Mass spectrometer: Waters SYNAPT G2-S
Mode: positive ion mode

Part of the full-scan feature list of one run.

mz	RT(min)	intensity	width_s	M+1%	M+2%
419.276	9.09	6.3e3	13	-	-
624.379	9.09	3.4e3	29	-	-
282.279	9.09	3.3e3	12	-	-
297.240	9.23	2.3e4	12	18	-
228.233	9.23	3.4e3	17	-	-
565.369	9.23	2.7e3	12	-	-
429.318	9.31	9.5e3	12	-	-
341.266	9.31	9.4e3	15	25	-
385.292	9.31	7.0e3	15	-	-
491.296	9.37	2.7e3	17	-	-
447.270	9.37	2.4e3	12	-	-
399.308	9.42	2.1e3	28	-	-
311.256	9.50	5.5e4	20	16	-
355.282	9.50	1.8e4	20	20	-
327.229	9.50	2.5e3	16	-	-
256.264	9.56	1.9e4	16	-	-
337.234	9.56	5.6e3	12	-	-
200.863	9.56	2.1e3	84	-	-
270.279	9.64	1.7e4	16	-	-
282.279	9.64	1.0e4	16	-	-
170.096	9.64	6.9e3	240	21	-
311.126	9.64	4.1e3	25	16	-
184.889	9.70	3.5e3	99	-	-
229.141	9.78	4.3e3	248	-	-
325.271	9.83	1.2e4	12	-	-
369.297	9.83	4.4e3	16	17	-
550.627	9.89	8.2e3	16	-	-
501.375	9.89	4.5e3	15	-	-
413.323	9.89	3.6e3	15	-	-
457.349	9.89	3.4e3	15	-	-
173.079	10.03	5.9e3	255	-	-
215.125	10.24	3.1e3	248	-	-
383.313	10.24	2.3e3	23	-	-
273.167	10.30	2.4e3	243	-	-
413.266	10.57	1.4e4	16	30	-
429.239	10.57	9.8e3	16	20	-
393.296	10.57	5.5e3	13	27	-
217.105	10.63	5.4e3	251	-	-
338.341	10.82	5.0e3	12	-	-
441.297	11.04	2.3e3	28	34	-
684.200	11.36	5.8e3	16	49	49
125.082	11.42	2.5e3	243	13	-
610.182	11.56	1.1e4	16	64	45
685.434	12.10	5.0e3	12	-	-
701.408	12.10	4.5e3	12	-	-
663.453	12.10	4.1e3	12	-	-
171.149	12.56	2.2e3	272	-	-
536.164	13.08	4.4e3	16	45	-
557.091	13.08	3.2e3	12	-	-
102.128	13.14	2.9e3	20	-	-
242.925	13.22	1.1e4	17	-	-
226.951	13.22	9.6e3	17	-	-
378.899	13.22	6.0e3	17	-	-
103.956	13.22	5.4e3	212	-	-
362.926	13.22	5.3e3	17	-	-
158.964	13.22	5.2e3	17	-	-
144.982	13.22	3.8e3	20	-	-
128.143	13.22	3.2e3	17	-	-
122.925	13.22	2.7e3	20	-	-
105.954	13.22	2.4e3	236	-	-
232.897	13.22	2.1e3	15	-	-
106.951	13.28	3.4e3	17	-	-
371.163	13.28	2.7e3	25	-	-
194.118	13.28	2.5e3	28	-	-
124.087	13.36	1.8e4	251	-	-
247.167	13.36	1.2e4	20	-	-
230.140	13.36	8.3e3	17	-	-
118.087	13.36	7.8e3	17	-	-
139.988	13.42	4.0e4	25	-	-
115.964	13.42	1.3e4	12	-	-
214.917	13.42	6.2e3	12	-	-
117.960	13.42	5.7e3	12	-	-
137.964	13.42	5.5e3	12	-	-
130.958	13.42	4.0e3	15	-	-
138.972	13.42	3.1e3	12	-	-
109.969	13.42	2.4e3	15	-	-
125.986	13.50	6.5e3	20	-	-
133.929	13.50	6.0e3	15	-	-
184.885	13.50	2.1e3	15	-	-
113.964	13.61	2.2e4	32	5	-
141.959	13.69	5.8e3	39	-	-
126.972	13.69	4.4e3	51	8	7
137.988	13.75	1.9e4	31	7	-
142.966	13.75	3.4e3	31	-	-
191.940	13.75	2.9e3	44	-	-
114.971	13.75	2.5e3	47	-	-
262.857	13.75	2.3e3	28	25	-
172.977	13.75	2.1e3	44	12	-
131.951	13.75	2.1e3	31	-	-
190.933	13.83	7.1e3	47	-	-
117.935	13.83	4.2e3	39	-	-
218.928	13.83	3.8e3	52	-	-
158.961	13.83	3.7e3	39	-	-
130.966	13.83	3.6e3	36	-	-
112.956	13.83	3.4e3	52	-	-
208.943	13.83	3.1e3	47	-	-
167.917	13.83	2.5e3	52	9	-
